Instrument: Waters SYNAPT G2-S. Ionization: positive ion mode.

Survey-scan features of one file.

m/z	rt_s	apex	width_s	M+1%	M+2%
309.279	72	1.9e3	18	-	-
246.785	72	1.8e3	8	-	-
346.058	73	8.6e3	11	-	-
908.241	73	5.2e3	6	-	-
788.605	73	4.2e3	28	-	-
176.129	73	3.3e3	12	-	-
936.563	73	3.2e3	27	-	-
455.060	73	2.9e3	4	-	-
952.575	73	2.1e3	10	-	-
435.142	74	6.9e3	8	-	-
345.074	74	3.7e3	6	-	-
992.750	74	3.3e3	8	-	-
1024.613	74	2.4e3	12	-	-
419.111	74	2.2e3	6	-	-
545.131	75	6.3e3	5	-	-
287.070	75	5.6e3	8	-	-
271.097	75	4.3e3	6	-	-
721.509	75	4.1e3	12	-	-
529.155	75	3.8e3	4	-	-
762.212	75	3.7e3	9	-	-
526.191	76	5.9e3	6	-	-
439.159	76	5.6e3	7	-	-
215.072	76	3.3e3	7	-	-
974.127	76	2.4e3	12	-	-
510.220	76	2.0e3	5	-	-
362.146	77	8.5e3	8	-	-
455.133	77	8.1e3	4	-	-
543.148	77	7.9e3	4	-	-
363.086	77	6.4e3	5	-	-
339.050	77	5.5e3	6	-	-
399.107	77	4.9e3	5	-	-
397.112	77	4.5e3	4	-	-
513.173	77	4.4e3	6	-	-
362.030	77	3.8e3	7	-	-
341.087	77	3.6e3	5	-	-
515.099	77	3.5e3	4	-	-
569.162	77	3.3e3	6	-	-
289.035	77	3.1e3	7	-	-
347.112	77	3.1e3	4	-	-
1129.322	77	3.1e3	5	-	-
539.161	77	2.7e3	17	-	-
306.064	77	2.5e3	5	-	-
248.059	77	2.2e3	4	-	-
1054.291	78	8.4e3	35	104	104
305.009	78	8.0e3	8	-	-
247.004	78	7.9e3	7	-	-
231.030	78	5.2e3	7	-	-
304.025	78	3.4e3	5	-	-
992.098	78	2.3e3	12	-	-
397.055	79	8.1e3	8	-	-
381.060	79	4.0e3	5	-	-
860.664	79	3.5e3	28	-	-
488.357	80	7.0e3	27	-	-
409.146	80	6.6e3	14	-	-
1076.304	80	6.4e3	15	67	-
532.382	80	6.1e3	27	-	-
435.089	80	5.4e3	31	-	-
747.546	80	5.0e3	8	-	-
381.079	80	4.7e3	6	-	-
407.094	80	4.4e3	9	-	-
288.054	80	4.3e3	9	-	-
319.042	80	3.8e3	9	-	-
316.284	80	3.3e3	6	-	-
693.432	80	2.4e3	6	-	-
312.253	80	2.4e3	28	-	-
257.074	81	8.9e3	7	-	-
233.120	81	6.7e3	6	-	-
992.736	81	6.6e3	31	-	-
1128.310	81	5.4e3	48	110	-
289.089	81	5.1e3	10	-	-
763.546	81	5.0e3	23	-	-
708.486	81	4.7e3	14	-	-
288.253	81	4.2e3	20	-	-
521.455	81	4.0e3	35	-	-
976.123	81	3.9e3	26	-	-
773.609	81	3.6e3	43	-	-
444.329	81	3.6e3	9	-	-
313.273	81	3.5e3	28	-	-
550.490	81	3.0e3	5	-	-
625.334	81	3.0e3	19	-	-
603.530	81	3.0e3	20	-	-
780.703	81	3.0e3	9	-	-
371.227	81	2.6e3	25	-	-
821.740	81	2.6e3	6	-	-
269.266	81	2.5e3	7	-	-
359.370	83	4.8e3	47	-	-
399.357	83	3.6e3	9	-	-
761.562	83	3.4e3	11	-	-
118.087	83	3.3e3	9	-	-
575.501	83	3.2e3	10	-	-
306.242	83	3.2e3	9	-	-
782.716	83	3.0e3	8	-	-
693.615	83	2.7e3	7	-	-
923.420	84	8.5e3	11	-	-
272.258	84	6.5e3	44	-	-
677.470	84	4.0e3	23	-	-
760.461	84	3.4e3	9	-	-
318.719	84	3.3e3	46	-	-
950.449	84	3.3e3	6	-	-
324.326	84	2.9e3	36	-	-
330.335	84	2.6e3	6	-	-
489.316	85	4.4e3	73	-	-
655.103	85	3.8e3	9	-	-
510.289	85	3.5e3	15	-	-
960.150	85	3.0e3	26	-	-
219.175	85	2.3e3	12	-	-
831.220	86	8.0e3	8	-	-
351.099	86	4.6e3	34	-	-
194.139	86	4.4e3	6	-	-
913.465	86	3.2e3	15	-	-
958.152	86	3.0e3	28	-	-
320.294	86	2.7e3	5	-	-
251.176	86	2.3e3	12	-	-
307.226	87	3.7e3	39	-	-
1101.725	87	3.7e3	26	-	-
789.611	87	3.2e3	12	-	-
924.420	87	2.6e3	7	-	-
341.396	87	2.1e3	9	-	-
705.512	88	4.2e3	9	-	-
1055.280	88	4.1e3	9	-	-
754.209	88	3.6e3	15	-	-
703.507	88	3.4e3	7	-	-
609.336	88	3.3e3	32	-	-
321.253	88	3.0e3	49	-	-
369.383	88	2.8e3	9	-	-
699.184	89	5.4e3	11	-	-
802.635	89	5.1e3	46	-	-
895.701	89	4.3e3	12	-	-
765.510	89	4.3e3	8	-	-
1060.289	89	3.9e3	6	-	-
541.260	89	3.9e3	10	-	-
1150.240	89	3.7e3	32	-	-
678.475	89	3.7e3	26	-	-
401.264	89	3.6e3	71	-	-
773.591	89	3.0e3	12	-	-
969.650	89	2.6e3	10	-	-
898.734	90	5.2e3	28	-	-
691.492	90	5.1e3	23	-	-
1078.221	90	3.8e3	34	-	-
621.396	90	2.9e3	9	-	-
554.315	90	2.8e3	15	-	-
781.387	90	2.7e3	12	-	-
747.560	90	2.7e3	5	-	-
1003.202	91	7.1e3	34	-	-
733.540	91	6.4e3	8	-	-
958.677	91	3.8e3	46	-	-
731.520	91	3.4e3	11	-	-
437.312	91	3.2e3	7	-	-
924.744	91	3.2e3	31	-	-
523.303	91	2.6e3	9	-	-
872.714	92	7.3e3	39	-	-
867.680	92	7.1e3	43	-	-
856.683	92	6.9e3	44	-	-
999.684	92	6.0e3	24	-	-
898.726	92	5.6e3	39	-	-
437.205	92	5.5e3	15	-	-
321.151	92	4.8e3	11	-	-
734.531	92	4.6e3	14	-	-
460.477	92	4.1e3	51	-	-
930.720	92	3.7e3	8	-	-
463.264	92	3.3e3	71	-	-
753.472	92	3.2e3	11	-	-
971.727	92	2.9e3	35	-	-
840.648	92	2.9e3	14	-	-
268.999	92	2.7e3	6	-	-
403.110	92	2.7e3	11	-	-
649.424	92	2.5e3	8	-	-
813.632	93	8.2e3	33	-	-
409.278	93	7.2e3	10	-	-
787.615	93	6.8e3	39	-	-
1077.220	93	6.6e3	35	-	-
899.739	93	6.1e3	29	-	-
1075.221	93	5.9e3	19	100	-
720.521	93	4.5e3	43	-	-
1082.262	93	4.1e3	29	-	-
747.536	93	4.1e3	9	75	-
901.757	93	3.6e3	29	-	-
761.563	93	3.6e3	9	-	-
943.692	93	3.5e3	23	-	-
681.490	93	3.1e3	11	-	-
718.168	93	3.0e3	6	-	-
695.432	93	2.6e3	6	-	-
883.709	94	7.2e3	45	62	-
499.105	94	7.2e3	34	36	-
485.301	94	5.8e3	35	-	-
957.675	94	5.3e3	34	-	-
827.631	94	4.7e3	7	-	-
985.706	94	4.5e3	39	72	-
706.501	94	4.1e3	27	-	-
887.737	94	3.7e3	9	-	-
579.349	94	3.7e3	16	-	-
659.476	94	3.4e3	8	-	-
957.492	94	3.2e3	13	-	-
929.787	94	3.0e3	8	-	-
633.431	94	3.0e3	8	-	-
927.771	94	3.0e3	10	-	-
629.312	94	2.8e3	10	-	-
405.223	94	2.8e3	23	-	-
567.326	94	2.7e3	14	-	-
519.177	94	2.7e3	10	-	-
957.748	94	2.7e3	9	-	-
957.813	94	2.5e3	7	-	-
563.203	94	2.3e3	9	-	-
897.726	95	8.3e3	40	-	-
873.722	95	7.5e3	45	46	-
701.407	95	6.4e3	29	64	-
1014.669	95	6.0e3	30	53	-
1004.201	95	4.8e3	35	-	-
923.742	95	4.7e3	39	-	-
1151.239	95	4.6e3	32	-	-
775.619	95	4.6e3	41	-	-
860.712	95	4.4e3	40	-	-
365.277	95	4.3e3	11	-	-
868.682	95	3.8e3	45	-	-
1149.240	95	3.8e3	21	-	-
692.491	95	3.7e3	24	-	-
679.445	95	3.3e3	10	-	-
545.379	95	2.7e3	7	-	-
351.125	97	8.8e3	23	-	-
1002.202	97	6.9e3	36	-	-
1081.258	97	6.4e3	33	-	-
804.651	97	5.2e3	44	-	-
677.459	97	4.9e3	19	-	-
873.707	97	4.2e3	16	-	-
233.079	97	3.0e3	14	-	-
848.510	97	2.6e3	6	-	-
705.500	98	7.5e3	46	-	-
405.116	98	4.4e3	22	-	-
693.619	98	3.9e3	53	-	-
793.535	98	3.6e3	21	-	-
381.110	98	3.2e3	15	-	-
215.069	98	3.1e3	13	-	-
689.197	98	3.0e3	23	-	-
1013.668	99	8.7e3	28	-	-
719.519	99	6.8e3	44	-	-
379.137	99	5.5e3	9	-	-
733.529	99	5.1e3	5	-	-
761.600	99	4.6e3	31	-	-
377.104	99	4.5e3	24	-	-
187.058	99	4.1e3	13	-	-
925.618	99	3.9e3	48	-	-
677.507	99	3.4e3	16	-	-
616.454	99	3.0e3	13	-	-
437.104	100	6.9e3	21	-	-
503.105	100	4.7e3	36	-	-
429.087	100	4.1e3	51	-	-
919.703	100	3.8e3	23	-	-
637.397	100	3.0e3	4	-	-
521.306	100	3.0e3	61	-	-
749.530	101	7.6e3	29	-	-
895.710	101	6.3e3	44	57	-
421.130	101	6.0e3	18	-	-
349.110	101	4.7e3	38	-	-
893.693	101	4.0e3	43	-	-
655.101	101	3.7e3	57	-	-
600.472	101	3.6e3	50	-	-
519.136	101	3.5e3	26	-	-
832.500	101	3.5e3	10	-	-
950.446	101	3.4e3	11	-	-
921.723	101	3.4e3	23	-	-
823.752	101	3.2e3	51	-	-
324.325	101	3.2e3	14	-	-
552.633	101	3.1e3	63	-	-
344.314	101	2.9e3	12	-	-
493.312	101	2.8e3	12	-	-
840.650	101	2.8e3	8	-	-
355.069	102	8.9e3	33	35	-
281.051	102	8.5e3	48	30	-
721.491	102	8.0e3	18	-	-
343.295	102	7.8e3	21	-	-
327.077	102	6.8e3	43	-	-
282.118	102	6.2e3	16	-	-
324.252	102	5.8e3	25	-	-
399.249	102	5.6e3	48	-	-
371.326	102	5.5e3	31	-	-
842.244	102	5.2e3	17	63	-
745.545	102	4.7e3	23	-	-
288.253	102	4.5e3	23	-	-
121.040	102	4.4e3	17	-	-
719.533	102	4.2e3	9	-	-
929.721	102	4.2e3	11	-	-
332.580	102	4.1e3	23	-	-
799.612	102	3.9e3	12	-	-
679.453	102	3.9e3	22	-	-
539.161	102	3.7e3	35	-	-
242.284	102	3.6e3	67	-	-
400.377	102	3.6e3	78	-	-
306.242	102	3.6e3	20	-	-
132.102	102	3.6e3	10	-	-
399.356	102	3.5e3	18	-	-
149.024	102	3.4e3	48	-	-
327.381	102	3.2e3	67	-	-
449.286	102	3.2e3	19	-	-
133.086	102	3.2e3	84	-	-
150.077	102	3.1e3	8	-	-
610.574	102	3.1e3	19	-	-
133.050	102	3.0e3	6	-	-
725.221	102	2.9e3	19	-	-
980.591	102	2.5e3	8	-	-
859.706	103	8.6e3	38	-	-
296.294	103	7.5e3	20	-	-
139.051	103	7.3e3	13	-	-
173.042	103	7.1e3	36	-	-
832.682	103	7.0e3	29	48	-
885.723	103	6.5e3	40	-	-
381.078	103	5.7e3	20	-	-
691.487	103	5.5e3	37	-	-
828.652	103	5.3e3	43	-	-
1145.360	103	4.2e3	10	-	-
265.091	103	4.2e3	15	-	-
777.558	103	4.1e3	33	-	-
790.589	103	4.0e3	14	-	-
341.017	103	3.9e3	47	-	-
445.290	103	3.8e3	36	-	-
533.343	103	3.5e3	68	-	-
258.110	103	3.5e3	13	-	-
337.104	103	3.2e3	22	-	-
576.406	103	3.0e3	17	-	-
415.035	103	3.0e3	15	-	-
792.701	103	2.9e3	7	-	-
557.092	104	5.2e3	14	-	-
300.289	104	4.7e3	37	-	-
307.226	104	4.5e3	24	-	-
402.408	104	4.1e3	43	-	-
439.139	104	4.0e3	14	-	-
462.153	104	3.8e3	22	-	-
747.557	104	3.8e3	12	-	-
782.718	104	3.1e3	18	-	-
1077.306	104	2.9e3	12	-	-
931.183	104	2.8e3	20	-	-
488.508	104	2.6e3	47	-	-
816.634	105	6.3e3	8	-	-
910.252	105	5.1e3	39	-	-
372.346	105	4.0e3	35	-	-
925.755	105	4.0e3	19	-	-
393.297	105	3.9e3	26	-	-
638.569	105	3.2e3	36	-	-
993.741	105	2.9e3	14	-	-
300.128	105	2.9e3	8	-	-
455.113	106	8.9e3	18	-	-
597.337	106	5.4e3	73	-	-
1146.350	106	4.5e3	6	-	-
332.305	106	4.3e3	34	-	-
332.454	106	4.0e3	33	-	-
787.600	106	3.3e3	8	-	-
335.125	106	3.0e3	17	-	-
892.537	106	2.9e3	44	-	-
735.512	107	7.8e3	21	60	-
1132.367	107	5.8e3	4	-	-
853.664	107	4.5e3	43	71	-
321.253	107	4.3e3	23	-	-
374.326	107	4.3e3	44	-	-
750.525	107	4.0e3	38	-	-
452.606	107	3.7e3	49	-	-
1002.212	107	3.2e3	8	-	-
369.383	107	3.1e3	45	-	-
325.212	107	2.7e3	8	-	-
331.237	107	2.6e3	7	-	-
341.396	107	2.5e3	6	-	-
707.479	109	7.3e3	15	59	-
314.341	109	5.6e3	40	-	-
421.232	109	5.1e3	43	-	-
732.535	109	4.9e3	37	-	-
837.565	109	3.9e3	28	-	-
633.432	109	3.1e3	19	-	-
819.667	109	3.0e3	10	-	-
612.552	109	3.0e3	24	-	-
180.123	110	8.1e3	13	-	-
532.381	110	4.3e3	53	-	-
360.440	110	2.9e3	25	-	-
891.668	110	2.7e3	14	-	-
693.465	111	6.5e3	19	-	-
856.163	111	6.5e3	18	-	-
839.648	111	5.6e3	45	-	-
747.544	111	5.0e3	11	-	-
733.540	111	4.9e3	13	-	-
881.695	111	4.3e3	49	-	-
799.617	111	4.0e3	39	-	-
677.449	111	3.4e3	9	-	-
905.677	111	3.3e3	7	-	-
904.688	111	3.1e3	23	-	-
610.574	111	3.0e3	33	-	-
379.171	111	2.9e3	33	-	-
654.599	111	2.5e3	24	-	-
789.246	112	5.7e3	19	-	-
717.509	112	4.2e3	36	-	-
859.717	112	3.7e3	13	-	-
469.326	112	3.5e3	20	-	-
706.500	112	3.3e3	8	-	-
309.278	112	3.3e3	27	-	-
886.723	112	3.0e3	7	-	-
212.842	112	2.8e3	19	-	-
328.320	112	2.7e3	21	-	-
1001.202	113	7.2e3	35	-	-
749.518	113	5.9e3	14	-	-
788.617	113	5.4e3	36	-	-
899.733	113	5.1e3	20	-	-
790.634	113	4.9e3	40	-	-
217.105	113	4.8e3	55	-	-
442.299	113	4.6e3	33	-	-
